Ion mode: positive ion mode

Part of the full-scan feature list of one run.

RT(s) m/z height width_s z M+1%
93 148.060 2.4e1 4 - -
93 189.124 2.1e1 5 - -
93 216.024 1.8e1 4 - -
93 157.012 5.1e1 5 - -
93 439.990 4.8e1 6 - -
93 407.034 3.9e1 2 - -
93 683.923 2.3e1 3 - -
93 492.903 1.7e1 3 - -
94 175.023 2.8e1 6 - -
94 287.976 2.3e1 7 - -
96 277.031 2.3e1 6 - -
98 307.088 1.2e1 5 - -
99 113.964 3.0e1 10 - -
99 673.182 2.3e1 13 - -
99 143.958 1.9e1 17 - -
99 104.106 1.6e1 9 - -
100 211.965 1.8e1 3 - -
101 130.051 3.8e1 9 - -
101 337.590 2.9e1 7 - -
101 129.015 1.8e1 3 - -
102 348.071 3.8e1 9 - -
103 141.960 5.1e1 18 - -
104 256.126 2.0e1 5 - -
104 128.950 3.1e1 10 - -
104 346.119 1.4e1 5 - -
104 112.959 1.2e1 8 - -
105 139.005 2.4e1 8 - -
105 229.038 1.3e1 8 - -
107 113.966 2.5e1 10 - -
107 160.109 1.7e1 3 - -
107 814.273 1.6e1 3 - -
108 166.061 5.9e1 5 - -
108 121.066 2.9e1 5 - -
108 152.057 2.5e1 3 - -
108 290.569 2.1e1 3 - -
108 794.061 1.4e1 5 - -
109 696.083 5.8e1 4 - -
109 385.091 5.2e1 3 - -
109 538.133 5.2e1 3 - -
109 148.057 1.4e1 8 - -
111 229.157 5.8e1 7 1 23
112 145.015 1.8e1 6 - -
112 130.968 3.3e1 21 - -
113 119.050 5.3e1 4 - -
113 277.036 1.7e1 5 - -
113 538.126 4.5e1 4 - -
113 666.068 4.4e1 2 1 40
113 298.563 3.2e1 3 2 38
113 616.148 2.0e1 4 - -
114 152.058 5.4e1 3 - -
114 241.156 5.4e1 10 - -
114 219.133 4.7e1 3 - -
114 189.959 3.1e1 4 - -
114 290.976 1.9e1 2 - -
114 290.143 1.4e1 4 - -
114 113.965 4.3e1 8 - -
114 221.094 2.1e1 3 - -
114 328.149 2.0e1 3 - -
114 275.565 2.0e1 5 - -
115 275.019 3.1e1 6 - -
115 159.030 2.5e1 9 - -
115 219.056 1.7e1 4 - -
115 279.104 1.6e1 3 - -
116 205.035 4.2e1 10 - -
116 169.014 3.1e1 5 - -
119 121.066 2.4e1 3 - -
119 165.056 1.2e1 2 - -
120 229.154 4.3e1 7 - -
120 702.121 1.8e1 5 - -
121 219.134 2.6e1 3 - -
122 128.952 3.2e1 13 - -
122 261.056 2.0e1 5 - -
122 116.070 4.8e1 5 - -
122 780.330 3.0e1 4 - -
122 288.205 2.9e1 2 - -
123 258.147 3.3e1 4 - -
123 447.197 2.3e1 3 - -
123 193.128 1.3e1 3 - -
123 516.230 1.2e1 4 - -
124 186.075 1.3e1 6 - -
126 136.068 1.7e1 3 - -
126 143.120 2.0e1 2 - -
128 145.936 1.3e1 6 - -
129 156.032 2.1e1 3 - -
129 422.116 3.6e1 2 - -
130 268.106 2.7e1 4 - -
130 159.967 1.2e1 10 - -
130 141.960 5.1e1 38 - -
130 113.967 4.2e1 9 - -
130 203.143 2.1e1 3 - -
131 478.105 2.7e1 4 - -
131 123.045 1.4e1 4 - -
131 366.130 1.4e1 4 - -
131 366.139 1.6e1 5 - -
132 130.967 4.9e1 14 - -
132 186.958 2.4e1 10 - -
132 114.971 1.6e1 10 - -
132 568.138 4.5e1 4 - -
133 128.953 4.9e1 37 - -
134 269.116 3.6e1 2 - -
136 206.105 1.7e1 3 - -
136 203.140 5.7e1 3 - -
136 160.076 3.3e1 3 - -
136 296.126 2.5e1 3 - -
136 351.104 2.2e1 2 - -
136 111.027 1.5e1 5 - -
136 115.966 1.4e1 8 - -
136 336.140 1.3e1 2 - -
137 141.962 3.9e1 7 - -
137 117.934 1.2e1 5 - -
139 538.126 5.7e1 5 - -
139 310.143 1.6e1 2 - -
139 347.190 1.5e1 4 - -
139 140.047 1.9e1 3 - -
140 286.139 2.1e1 4 - -
140 388.214 2.5e1 3 - -
141 283.129 3.8e1 3 - -
142 325.099 2.0e1 3 - -
143 374.105 4.0e1 4 - -
143 268.103 1.5e1 4 - -
143 356.028 1.2e1 3 - -
144 145.933 1.3e1 6 - -
144 217.153 5.5e1 4 - -
145 535.132 2.7e1 3 - -
146 121.086 1.4e1 3 - -
146 112.961 1.2e1 5 - -
146 111.983 1.2e1 5 - -
148 169.049 3.4e1 5 - -
148 186.965 2.8e1 5 - -
148 215.140 1.7e1 3 - -
149 111.021 2.4e1 14 - -
150 116.069 2.6e1 3 - -
151 171.028 4.3e1 3 - -
152 247.962 3.4e1 3 - -
152 189.962 3.2e1 4 - -
153 322.210 2.2e1 4 - -
153 166.744 2.0e1 2 - -
154 745.367 2.4e1 6 - -
154 338.103 2.2e1 3 - -
154 107.048 1.9e1 3 - -
155 114.972 1.4e1 3 - -
155 137.060 5.6e1 2 - -
156 434.158 3.7e1 4 - -
157 130.969 5.2e1 7 - -
157 362.197 1.6e1 3 - -
158 141.962 4.1e1 9 - -
158 111.023 2.2e1 11 - -
158 332.185 1.4e1 3 - -
159 169.049 2.6e1 2 - -
159 137.026 2.2e1 3 - -
159 308.092 1.3e1 3 - -
159 185.126 1.3e1 4 - -
159 339.067 1.3e1 2 - -
160 261.042 3.3e1 3 - -
160 371.010 3.1e1 3 - -
160 157.133 1.5e1 3 - -
160 217.105 4.9e1 3 - -
161 355.103 3.3e1 4 - -
161 123.044 2.3e1 2 - -
161 114.972 1.6e1 7 - -
162 112.958 1.3e1 12 - -
163 202.111 3.8e1 2 - -
163 308.092 3.0e1 3 - -
164 186.960 2.4e1 5 - -
164 115.964 1.2e1 10 - -
164 145.932 1.4e1 4 - -
165 173.131 2.3e1 3 - -
166 139.019 1.5e1 6 - -
167 404.152 3.7e1 3 - -
167 260.159 3.9e1 2 - -
167 516.235 2.5e1 6 - -
167 254.091 1.5e1 4 - -
167 185.133 1.2e1 3 - -
170 346.196 1.2e1 5 - -
170 141.961 4.2e1 13 - -
171 130.967 5.0e1 13 - -
171 159.028 4.0e1 4 - -
171 231.967 2.7e1 3 - -
171 111.020 2.4e1 6 - -
171 199.058 1.8e1 4 - -
171 204.146 1.6e1 3 - -
172 220.058 1.4e1 8 - -
175 344.184 1.4e1 3 - -
175 113.965 5.8e1 70 - -
176 247.132 2.7e1 3 - -
176 335.113 2.4e1 4 - -
176 111.019 2.2e1 6 - -
177 135.102 2.7e1 4 - -
177 168.069 1.5e1 3 - -
177 111.985 1.3e1 10 - -
178 229.156 2.4e1 6 - -
178 359.227 1.6e1 4 - -
178 130.967 5.5e1 61 - -
179 229.153 2.4e1 4 - -
179 115.967 1.4e1 4 - -
180 115.960 1.2e1 5 - -
181 146.058 1.8e1 3 - -
182 141.959 4.1e1 38 - -
182 261.137 2.3e1 6 - -
183 299.095 2.4e1 2 - -
183 373.247 1.2e1 2 - -
183 128.952 4.7e1 55 - -
183 700.159 2.2e1 3 - -
184 757.192 2.3e1 6 - -
185 169.984 1.2e1 5 - -
185 231.171 6.0e1 3 - -
185 115.963 1.3e1 8 - -
186 253.119 4.6e1 3 - -
186 229.155 5.9e1 5 - -
186 235.146 5.9e1 3 - -
186 159.966 1.5e1 5 - -
187 757.169 2.2e1 4 - -
187 375.128 1.4e1 3 - -
187 348.178 1.2e1 3 - -
188 186.957 3.0e1 30 - -
189 700.160 3.0e1 4 - -
190 288.195 1.6e1 4 - -
191 111.019 2.4e1 13 - -
191 146.059 3.5e1 3 - -
192 110.019 1.4e1 9 - -
192 209.094 1.8e1 3 - -
192 130.067 1.2e1 5 - -
193 443.021 2.6e1 4 - -
194 483.049 5.4e1 2 - -
194 353.086 5.3e1 3 - -
194 113.062 1.9e1 3 - -
194 406.138 5.1e1 4 - -
194 166.089 1.8e1 3 - -
194 111.983 1.7e1 10 - -
194 115.966 1.4e1 6 - -
195 787.191 3.3e1 3 - -
196 186.961 2.4e1 7 - -
197 743.208 2.4e1 7 - -
198 374.232 1.9e1 4 - -
199 277.121 3.4e1 3 - -
199 195.069 1.6e1 2 - -
200 283.170 1.5e1 2 - -
200 261.145 5.6e1 2 - -
202 113.964 5.0e1 10 - -
202 112.017 1.4e1 7 - -
203 581.150 2.2e1 6 - -
203 916.233 1.5e1 3 - -
204 341.133 2.2e1 5 - -
204 551.924 2.0e1 3 - -
207 259.110 2.0e1 5 - -
208 693.077 5.1e1 4 - -
208 115.963 1.4e1 4 - -
210 374.227 2.5e1 3 - -
211 111.019 3.2e1 32 - -
211 612.164 4.1e1 4 - -
211 259.108 3.0e1 4 - -
212 141.963 3.7e1 4 - -
213 743.205 4.3e1 3 1 43
213 457.108 3.5e1 5 - -
213 127.076 3.3e1 3 - -
213 594.803 2.6e1 3 - -
213 342.174 1.7e1 3 - -
214 117.093 2.7e1 3 - -
214 438.193 4.4e1 7 - -
215 147.047 1.5e1 2 - -
215 114.971 1.2e1 6 - -
216 635.069 5.3e1 3 - -
216 338.548 2.2e1 3 2 55
216 596.137 1.5e1 3 - -
217 597.145 4.3e1 4 - -
217 614.123 3.2e1 6 - -
217 724.056 2.5e1 4 - -
217 548.085 1.6e1 3 - -
217 318.037 1.5e1 4 - -
217 634.056 5.3e1 4 - -
217 612.110 1.3e1 3 - -
217 110.019 1.3e1 6 - -
219 130.163 1.7e1 5 - -
219 727.196 4.7e1 4 - -
219 295.168 2.9e1 3 - -
220 727.209 4.3e1 5 - -
221 391.103 2.6e1 4 - -
221 489.095 1.2e1 4 - -
221 139.024 1.3e1 4 - -
222 147.047 3.7e1 2 - -
222 111.983 1.4e1 11 - -
223 263.138 1.9e1 4 - -
224 743.206 4.3e1 7 - -
224 141.958 2.6e1 5 - -
224 145.934 1.4e1 3 - -
225 420.251 2.4e1 3 - -
225 186.958 3.0e1 14 - -
226 245.187 2.9e1 3 - -
226 112.017 1.3e1 9 - -
227 128.953 4.8e1 16 - -
227 141.961 2.9e1 16 - -
227 408.178 2.5e1 4 - -
227 667.099 1.4e1 4 - -
227 744.202 1.7e1 4 - -
227 411.162 1.2e1 3 - -
228 604.132 5.3e1 3 - -
228 676.102 1.9e1 2 - -
228 360.218 1.3e1 3 - -
228 607.604 5.2e1 3 - -
228 1184.284 5.2e1 5 - -
228 1217.226 3.6e1 5 - -
228 1796.362 3.1e1 2 - -
228 318.034 2.7e1 5 - -
229 675.086 2.9e1 4 - -
230 343.134 2.6e1 3 - -
231 177.055 1.6e1 4 - -
231 1216.225 4.7e1 4 - -
231 608.604 4.5e1 3 - -
231 461.108 2.8e1 6 - -
231 634.558 1.8e1 6 - -
231 1218.202 1.7e1 6 - -
232 605.134 2.8e1 4 - -
232 1794.355 2.8e1 3 - -
232 636.073 2.8e1 6 - -
232 302.210 2.0e1 3 - -
232 632.074 1.3e1 3 - -
232 1212.216 1.3e1 6 - -
232 1726.446 5.3e1 2 - -
233 1167.280 5.7e1 3 1 64
233 588.133 5.5e1 5 - -
233 600.106 5.4e1 4 - -
233 407.171 1.6e1 6 - -
234 341.135 2.5e1 4 - -
234 708.063 2.1e1 3 - -
234 723.083 6.0e1 4 - -
235 209.156 4.5e1 2 - -
235 1244.287 3.5e1 3 - -
235 411.200 3.2e1 3 - -
235 545.045 3.0e1 3 1 33
235 448.104 1.5e1 4 - -
235 486.267 1.4e1 3 - -
236 627.158 4.5e1 3 - -
236 649.119 4.0e1 5 - -
236 447.097 2.9e1 3 - -
236 448.095 2.1e1 4 - -
236 583.170 2.0e1 4 - -
237 1000.122 3.3e1 3 - -
237 111.021 2.8e1 6 - -
238 640.272 4.1e1 3 - -
238 422.163 3.5e1 2 - -
239 557.260 2.7e1 3 - -
239 175.150 3.6e1 3 - -
239 111.988 1.2e1 5 - -
240 617.143 2.2e1 2 - -
240 726.015 5.1e1 5 - -
240 728.032 1.6e1 2 - -
241 435.979 5.8e1 5 - -
241 432.000 4.4e1 5 - -
241 186.960 2.4e1 10 - -
242 353.053 5.0e1 5 - -
242 411.189 2.4e1 4 - -
242 263.141 2.2e1 4 - -
242 110.020 1.2e1 4 - -
243 111.984 1.7e1 4 - -
243 665.069 3.5e1 4 - -
243 169.978 1.2e1 7 - -
244 433.117 3.1e1 4 - -
244 603.107 2.5e1 4 - -
244 592.610 2.2e1 2 - -
244 957.140 4.4e1 4 - -
244 664.082 2.7e1 4 - -
244 926.215 1.6e1 4 - -
244 666.083 1.5e1 2 - -
245 1294.189 3.6e1 2 - -
245 479.052 2.2e1 4 - -
245 478.554 1.9e1 2 - -
245 293.070 3.6e1 3 - -
245 1070.132 2.7e1 3 - -
245 701.093 1.8e1 3 - -
245 1408.174 1.8e1 2 - -
246 128.952 5.2e1 3 - -
246 700.121 1.9e1 3 - -
247 111.023 3.3e1 8 - -
247 579.166 1.7e1 3 - -
247 596.179 1.7e1 4 - -
247 151.038 5.8e1 4 - -
247 471.092 5.8e1 4 - -
248 169.050 2.6e1 3 - -
248 141.959 2.2e1 3 - -
249 773.190 4.8e1 3 - -
249 159.102 2.5e1 3 - -
249 566.483 3.6e1 4 - -
250 593.119 5.6e1 3 - -
250 445.117 4.1e1 4 - -
250 591.610 3.9e1 4 - -
250 900.647 2.5e1 4 1 48
250 956.131 2.5e1 4 1 76
250 584.116 2.4e1 4 - -
250 141.055 1.7e1 2 - -
250 331.553 1.4e1 3 - -
250 664.071 5.9e1 4 - -
250 1748.382 4.1e1 3 - -
250 330.549 2.9e1 4 - -
250 589.152 2.6e1 3 - -
250 659.094 2.0e1 5 - -
250 1168.259 1.7e1 3 - -
250 708.069 1.5e1 3 - -
250 446.114 1.2e1 4 - -
251 565.865 2.7e1 4 - -
252 563.214 5.6e1 3 - -
